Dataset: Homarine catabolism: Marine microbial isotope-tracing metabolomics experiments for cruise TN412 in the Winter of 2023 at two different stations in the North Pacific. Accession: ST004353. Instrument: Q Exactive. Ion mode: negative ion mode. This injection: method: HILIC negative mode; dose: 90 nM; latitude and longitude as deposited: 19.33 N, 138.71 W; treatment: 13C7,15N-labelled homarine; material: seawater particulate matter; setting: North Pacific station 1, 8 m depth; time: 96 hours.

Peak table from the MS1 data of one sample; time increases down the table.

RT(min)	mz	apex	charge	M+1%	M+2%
9.67	100.985	6.4e4	-	-	-
9.67	256.816	5.3e4	-	-	-
9.69	263.740	3.6e5	-	-	-
9.69	226.054	1.5e5	-	-	-
9.69	162.840	1.5e5	-	-	-
9.69	92.049	1.3e5	-	-	-
9.69	202.820	1.1e5	-	-	-
9.69	320.730	1.0e5	-	-	-
9.69	198.825	9.9e4	-	-	-
9.71	87.044	3.4e5	-	-	-
9.71	254.882	1.1e5	-	-	-
9.71	252.884	1.0e5	-	-	-
9.71	260.812	7.8e4	-	-	-
9.71	115.029	6.7e4	-	-	-
9.71	78.931	5.1e4	-	-	-
9.72	90.009	3.9e5	-	-	-
9.72	178.844	3.5e5	-	-	-
9.72	198.078	1.8e5	-	-	-
9.72	164.046	1.1e5	-	-	-
9.72	322.727	1.1e5	-	-	-
9.72	183.067	9.5e4	-	-	-
9.72	196.063	9.4e4	-	-	-
9.72	138.906	8.6e4	-	-	-
9.72	304.681	4.9e4	-	-	-
9.74	377.603	3.8e5	-	-	-
9.74	373.607	3.8e5	-	-	-
9.74	91.021	2.2e5	-	-	-
9.74	200.823	1.5e5	-	-	-
9.74	114.055	7.1e4	-	-	-
9.74	220.894	6.2e4	-	-	-
9.74	292.692	6.1e4	-	-	-
9.75	214.081	1.8e5	-	-	-
9.75	174.078	7.8e4	-	-	-
9.75	222.765	6.6e4	-	-	-
9.75	157.012	5.7e4	-	-	-
9.75	151.039	4.6e4	-	-	-
9.77	218.896	1.1e5	-	-	-
9.77	305.680	6.3e4	-	-	-
9.77	358.874	4.6e4	-	-	-
9.77	205.900	4.6e4	-	-	-
9.79	61.017	2.0e5	-	-	-
9.79	136.909	7.7e4	-	-	-
9.79	356.876	5.0e4	-	-	-
9.80	66.009	4.4e5	-	-	-
9.80	122.035	4.4e5	-	-	-
9.80	90.009	3.8e5	-	-	-
9.80	110.035	3.6e5	-	-	-
9.80	95.024	3.3e5	-	-	-
9.80	138.066	2.8e5	-	-	-
9.80	111.055	2.7e5	-	-	-
9.80	161.046	1.9e5	-	-	-
9.80	134.071	1.7e5	-	-	-
9.80	108.056	1.7e5	-	-	-
9.80	187.062	1.6e5	-	-	-
9.80	158.046	1.3e5	-	-	-
9.80	184.062	1.1e5	-	-	-
9.80	108.039	1.1e5	-	-	-
9.80	140.046	7.1e4	-	-	-
9.80	179.057	7.1e4	-	-	-
9.80	228.089	6.7e4	-	-	-
9.80	84.044	6.6e4	-	-	-
9.80	123.019	6.4e4	-	-	-
9.80	115.003	5.9e4	-	-	-
9.80	237.089	5.7e4	-	-	-
9.80	193.073	5.4e4	-	-	-
9.82	375.605	4.1e5	-	-	-
9.82	389.669	2.8e5	-	-	-
9.82	296.687	2.3e5	-	-	-
9.83	216.898	6.5e4	-	-	-
9.83	143.035	5.3e4	-	-	-
9.85	107.037	7.7e4	-	-	-
9.85	138.019	7.1e4	-	-	-
9.85	282.084	6.9e4	-	-	-
9.86	108.019	2.4e5	-	-	-
9.86	146.072	1.7e5	-	-	-
9.86	165.078	1.1e5	-	-	-
9.86	63.999	8.7e4	-	-	-
9.86	113.035	8.0e4	-	-	-
9.86	110.043	8.0e4	-	-	-
9.86	164.082	6.5e4	-	-	-
9.86	203.093	6.4e4	-	-	-
9.86	196.897	6.2e4	-	-	-
9.86	169.051	5.6e4	-	-	-
9.86	243.100	5.3e4	-	-	-
9.86	256.236	4.6e4	-	-	-
9.88	76.987	1.9e5	-	-	-
9.88	152.046	9.8e4	-	-	-
9.88	150.030	6.3e4	-	-	-
9.88	137.046	6.0e4	-	-	-
9.88	211.278	4.3e4	-	-	-
9.91	158.072	6.0e4	-	-	-
9.91	151.051	4.9e4	-	-	-
9.91	125.071	4.3e4	-	-	-
9.92	76.990	2.1e5	-	-	-
9.94	101.060	1.8e5	-	-	-
9.94	171.139	5.0e4	-	-	-
9.94	131.044	4.3e4	-	-	-
9.96	115.075	1.9e5	-	-	-
9.96	134.981	1.1e5	-	-	-
9.96	140.965	1.0e5	-	-	-
9.96	191.975	7.1e4	-	-	-
9.96	268.071	6.1e4	-	-	-
9.99	132.983	4.2e5	-	-	-
9.99	122.035	4.1e5	-	-	-
9.99	65.997	3.0e5	-	-	-
9.99	108.019	2.7e5	-	-	-
9.99	107.024	2.7e5	-	-	-
9.99	99.019	1.7e5	-	-	-
9.99	125.035	1.6e5	-	-	-
9.99	104.024	1.2e5	-	-	-
9.99	114.019	1.1e5	-	-	-
9.99	100.039	9.6e4	-	-	-
9.99	98.035	9.5e4	-	-	-
9.99	127.050	9.3e4	-	-	-
9.99	225.089	8.3e4	-	-	-
9.99	94.040	7.7e4	-	-	-
9.99	155.036	7.2e4	-	-	-
9.99	93.045	5.7e4	-	-	-
9.99	199.062	4.3e4	-	-	-
10.02	75.993	2.4e5	-	-	-
10.02	133.984	1.4e5	-	-	-
10.02	134.960	7.7e4	-	-	-
10.02	142.040	6.9e4	-	-	-
10.02	95.975	6.1e4	-	-	-
10.02	143.070	4.6e4	-	-	-
10.03	190.974	1.9e5	-	-	-
10.03	172.976	7.5e4	-	-	-
10.03	256.947	5.6e4	-	-	-
10.03	172.957	4.7e4	-	-	-
10.03	198.956	4.5e4	-	-	-
10.06	96.008	9.7e4	-	-	-
10.06	151.062	7.7e4	-	-	-
10.06	84.008	7.4e4	-	-	-
10.06	139.050	6.5e4	-	-	-
10.06	148.961	4.9e4	-	-	-
10.06	95.060	4.5e4	-	-	-
10.06	148.112	4.3e4	-	-	-
10.08	116.928	1.3e5	-	-	-
10.08	192.972	7.5e4	-	-	-
10.08	226.933	4.1e4	-	-	-
10.09	76.990	2.2e5	-	-	-
10.09	90.970	1.8e5	-	-	-
10.09	141.066	7.4e4	-	-	-
10.09	171.138	5.4e4	-	-	-
10.11	61.036	7.1e4	-	-	-
10.11	103.998	6.8e4	-	-	-
10.14	123.055	2.4e5	-	-	-
10.14	179.057	6.2e4	-	-	-
10.16	197.808	3.7e5	-	-	-
10.16	195.811	2.6e5	-	-	-
10.16	199.805	1.5e5	-	-	-
10.16	180.066	1.3e5	-	-	-
10.16	230.105	5.1e4	-	-	-
10.16	253.093	5.1e4	-	-	-
10.16	239.106	4.6e4	-	-	-
10.19	61.001	3.0e5	-	-	-
10.19	61.027	6.2e4	-	-	-
10.22	152.947	5.9e4	-	-	-
10.22	212.017	4.6e4	-	-	-
10.22	119.035	4.3e4	-	-	-
10.26	92.959	1.8e5	-	-	-
10.26	167.836	4.1e4	-	-	-
10.28	165.019	5.3e4	-	-	-
10.28	210.938	4.5e4	-	-	-
10.29	150.950	1.1e5	-	-	-
10.29	187.097	5.8e4	-	-	-
10.31	169.833	5.2e4	-	-	-
10.31	122.071	5.1e4	-	-	-
10.31	113.035	5.1e4	-	-	-
10.31	208.940	4.3e4	-	-	-
10.31	215.033	4.2e4	-	-	-
10.32	136.891	1.7e5	-	-	-
10.32	136.877	9.5e4	-	-	-
10.32	166.062	7.2e4	-	-	-
10.32	164.082	5.5e4	-	-	-
10.34	124.051	2.4e5	-	-	-
10.34	93.008	2.2e5	-	-	-
10.34	89.013	1.7e5	-	-	-
10.34	244.083	1.6e5	-	-	-
10.34	144.056	1.6e5	-	-	-
10.34	172.062	1.5e5	-	-	-
10.34	138.874	1.1e5	-	-	-
10.34	169.051	6.8e4	-	-	-
10.34	151.062	6.8e4	-	-	-
10.34	228.089	6.7e4	-	-	-
10.34	143.035	6.4e4	-	-	-
10.34	158.072	6.3e4	-	-	-
10.34	155.036	5.8e4	-	-	-
10.34	148.062	5.8e4	-	-	-
10.34	147.030	5.6e4	-	-	-
10.34	159.030	5.4e4	-	-	-
10.34	200.057	5.2e4	-	-	-
10.34	193.073	5.1e4	-	-	-
10.34	243.100	5.1e4	-	-	-
10.34	150.030	4.8e4	-	-	-
10.34	112.039	4.7e4	-	-	-
10.34	146.054	4.6e4	-	-	-
10.34	188.094	4.5e4	-	-	-
10.34	117.045	4.3e4	-	-	-
10.34	76.003	4.1e4	-	-	-
10.37	115.075	1.4e5	-	-	-
10.38	110.925	3.4e5	-	-	-
10.38	61.115	1.5e5	-	-	-
10.38	210.932	6.7e4	-	-	-
10.40	98.966	4.5e5	-	-	-
10.40	208.934	1.7e5	-	-	-
10.40	156.056	9.5e4	-	-	-
10.40	168.916	9.3e4	-	-	-
10.40	204.089	6.4e4	-	-	-
10.40	182.930	5.9e4	-	-	-
10.40	241.085	4.8e4	-	-	-
10.40	237.089	4.6e4	-	-	-
10.41	200.094	8.8e4	-	-	-
10.41	115.029	5.7e4	-	-	-
10.43	214.937	7.4e4	-	-	-
10.43	162.842	4.4e4	-	-	-
10.46	199.805	4.3e5	-	-	-
10.46	162.838	3.7e5	-	-	-
10.46	164.835	1.5e5	-	-	-
10.46	212.940	1.0e5	-	-	-
10.46	132.867	8.1e4	-	-	-
10.49	136.891	1.4e5	-	-	-
10.49	102.055	4.3e4	-	-	-
10.51	66.009	4.3e5	-	-	-
10.51	108.019	2.0e5	-	-	-
10.51	174.839	1.7e5	-	-	-
10.51	84.019	1.6e5	-	-	-
10.51	76.987	1.4e5	-	-	-
10.51	214.081	1.2e5	-	-	-
10.51	172.028	1.2e5	-	-	-
10.51	140.046	8.8e4	-	-	-
10.51	138.030	7.6e4	-	-	-
10.51	143.045	7.0e4	-	-	-
10.51	127.050	6.4e4	-	-	-
10.51	188.057	5.7e4	-	-	-
10.52	172.841	1.3e5	-	-	-
10.52	176.836	9.5e4	-	-	-
10.52	210.840	4.5e4	-	-	-
10.54	61.017	1.6e5	-	-	-
10.54	188.847	4.9e4	-	-	-
10.55	206.846	1.5e5	-	-	-
10.55	212.862	7.7e4	-	-	-
10.55	225.813	5.8e4	-	-	-
10.55	312.909	4.8e4	-	-	-
10.57	226.809	2.3e5	1	18	46
10.57	61.017	1.1e5	-	-	-
10.57	204.848	9.3e4	-	-	-
10.57	286.912	4.4e4	-	-	-
10.58	199.805	3.0e5	-	-	-
10.58	188.879	1.4e5	-	-	-
10.58	164.835	1.3e5	-	-	-
10.58	124.051	8.1e4	-	-	-
10.58	216.856	5.2e4	-	-	-
10.60	92.927	4.1e5	-	-	-
10.60	224.812	2.4e5	-	-	-
10.60	222.815	1.2e5	-	-	-
10.60	186.882	1.2e5	-	-	-
10.60	190.877	7.3e4	-	-	-
10.60	158.908	7.0e4	-	-	-
10.60	259.130	6.2e4	-	-	-
10.60	223.815	4.8e4	-	-	-
10.60	346.892	4.4e4	-	-	-
10.62	170.913	1.0e5	-	-	-
10.62	208.843	9.2e4	-	-	-
10.63	135.894	6.3e4	-	-	-
10.63	134.864	5.4e4	-	-	-
10.65	133.886	4.0e5	-	-	-
10.65	214.859	8.1e4	-	-	-
10.66	136.880	5.6e4	-	-	-
10.66	61.027	5.1e4	-	-	-
10.66	151.039	4.3e4	-	-	-
10.68	96.921	5.6e4	-	-	-
10.69	92.927	4.3e5	-	-	-
10.69	108.039	5.1e4	-	-	-
10.69	123.019	4.7e4	-	-	-
10.72	242.104	4.3e4	-	-	-
10.75	94.924	3.2e5	-	-	-
10.77	146.866	1.7e5	-	-	-
10.77	61.017	7.3e4	-	-	-
10.77	164.038	4.8e4	-	-	-
10.80	131.035	4.3e5	-	-	-
10.80	89.013	1.7e5	-	-	-
10.80	113.035	4.4e4	-	-	-
10.82	246.057	2.3e5	-	-	-
10.82	289.070	2.2e5	1	15	36
10.83	92.927	4.0e5	-	-	-
10.85	121.051	4.6e5	-	-	-
10.85	120.056	4.6e5	-	-	-
10.85	133.051	4.4e5	-	-	-
10.85	136.051	3.8e5	-	-	-
10.85	122.035	3.7e5	-	-	-
10.85	148.051	3.7e5	-	-	-
10.85	171.067	3.6e5	-	-	-
10.85	118.040	3.6e5	-	-	-
10.85	90.009	3.6e5	-	-	-
10.85	163.062	3.6e5	-	-	-
10.85	157.051	3.1e5	-	-	-
10.85	147.067	2.6e5	-	-	-
10.85	66.009	2.6e5	-	-	-
10.85	93.008	2.3e5	-	-	-
10.85	110.035	2.2e5	-	-	-
10.85	107.024	2.1e5	-	-	-
10.85	116.024	1.9e5	-	-	-
10.85	124.051	1.8e5	-	-	-
10.85	144.056	1.6e5	-	-	-
10.85	108.019	1.5e5	-	-	-
10.85	173.083	1.4e5	-	-	-
10.85	149.046	1.4e5	-	-	-
10.85	69.008	1.3e5	-	-	-
10.85	76.987	1.2e5	-	-	-
10.85	161.046	9.6e4	-	-	-
10.85	93.033	9.1e4	-	-	-
10.85	196.065	9.0e4	-	-	-
10.85	183.067	8.2e4	-	-	-
10.85	160.062	8.1e4	-	-	-
10.85	174.078	7.9e4	-	-	-
10.85	140.046	7.8e4	-	-	-
10.85	120.019	7.7e4	-	-	-
10.85	158.072	7.6e4	-	-	-
10.85	225.089	7.4e4	-	-	-
10.85	158.047	7.3e4	-	-	-
10.85	80.024	7.2e4	-	-	-
10.85	216.089	7.1e4	-	-	-
10.85	104.024	7.1e4	-	-	-
10.85	134.071	6.9e4	-	-	-
10.85	67.029	6.9e4	-	-	-
10.85	156.056	6.8e4	-	-	-
10.85	151.062	5.7e4	-	-	-
10.85	179.057	5.3e4	-	-	-
10.85	147.030	5.3e4	-	-	-
10.85	119.060	5.2e4	-	-	-
10.85	143.035	5.0e4	-	-	-
10.85	98.035	4.8e4	-	-	-
10.85	138.030	4.8e4	-	-	-
10.85	188.093	4.6e4	-	-	-
10.85	253.093	4.6e4	-	-	-
10.85	191.093	4.5e4	-	-	-
10.85	191.056	4.4e4	-	-	-
10.86	92.959	3.7e5	-	-	-
10.89	89.023	9.1e4	-	-	-
10.89	219.045	4.9e4	-	-	-
10.91	94.924	2.9e5	-	-	-
10.91	154.017	2.9e5	-	-	-
10.92	70.945	4.0e5	-	-	-
10.92	217.048	1.5e5	-	-	-
10.94	91.029	3.0e5	-	-	-
10.94	131.035	1.9e5	-	-	-
10.94	169.051	4.2e4	-	-	-
10.99	167.020	1.5e5	-	-	-
11.00	215.010	4.4e4	-	-	-
11.03	87.008	1.7e5	-	-	-
11.05	135.029	2.3e5	-	-	-
11.05	158.846	1.2e5	-	-	-
11.05	161.842	6.6e4	-	-	-
11.06	248.053	1.3e5	-	-	-
11.11	245.043	3.1e5	1	11	-
11.13	112.985	1.3e5	-	-	-
11.13	166.075	1.2e5	-	-	-
11.13	149.067	8.5e4	-	-	-
11.13	250.049	5.3e4	-	-	-
11.13	122.085	4.5e4	-	-	-
11.16	142.972	2.2e5	-	-	-
11.16	203.056	1.1e5	-	-	-
11.16	106.922	4.2e4	-	-	-
11.17	197.973	8.4e4	-	-	-
11.19	74.939	1.9e5	-	-	-
11.19	123.948	5.1e4	-	-	-
11.19	185.010	4.2e4	-	-	-
11.20	87.971	1.9e5	-	-	-
11.20	195.976	1.7e5	-	-	-
11.20	144.969	6.6e4	-	-	-
11.20	125.945	4.4e4	-	-	-
11.22	133.886	3.7e5	-	-	-
11.22	140.975	2.1e5	-	-	-
11.22	89.969	1.5e5	-	-	-
11.22	193.979	1.4e5	-	-	-
11.22	462.990	4.5e4	-	-	-
11.23	184.007	3.6e5	-	-	-
11.23	94.924	2.7e5	-	-	-
11.23	92.959	2.5e5	-	-	-
11.23	286.880	6.7e4	-	-	-
11.23	126.903	6.7e4	-	-	-
11.23	63.991	4.9e4	-	-	-
11.25	114.919	2.2e5	-	-	-
11.25	286.107	7.9e4	-	-	-
11.25	88.003	7.7e4	-	-	-
11.25	130.050	4.3e4	-	-	-
11.26	117.018	4.0e5	-	-	-
11.26	146.866	2.1e5	-	-	-
11.26	236.114	6.2e4	-	-	-
11.28	144.869	1.9e5	-	-	-
11.28	159.905	1.7e5	-	-	-
11.28	148.863	8.0e4	-	-	-
11.28	118.050	7.1e4	-	-	-
11.28	136.880	6.5e4	-	-	-
11.28	108.936	4.7e4	-	-	-
11.30	206.846	2.6e5	-	-	-
11.30	188.879	2.1e5	-	-	-
11.30	186.882	2.1e5	-	-	-
11.30	94.956	2.0e5	-	-	-
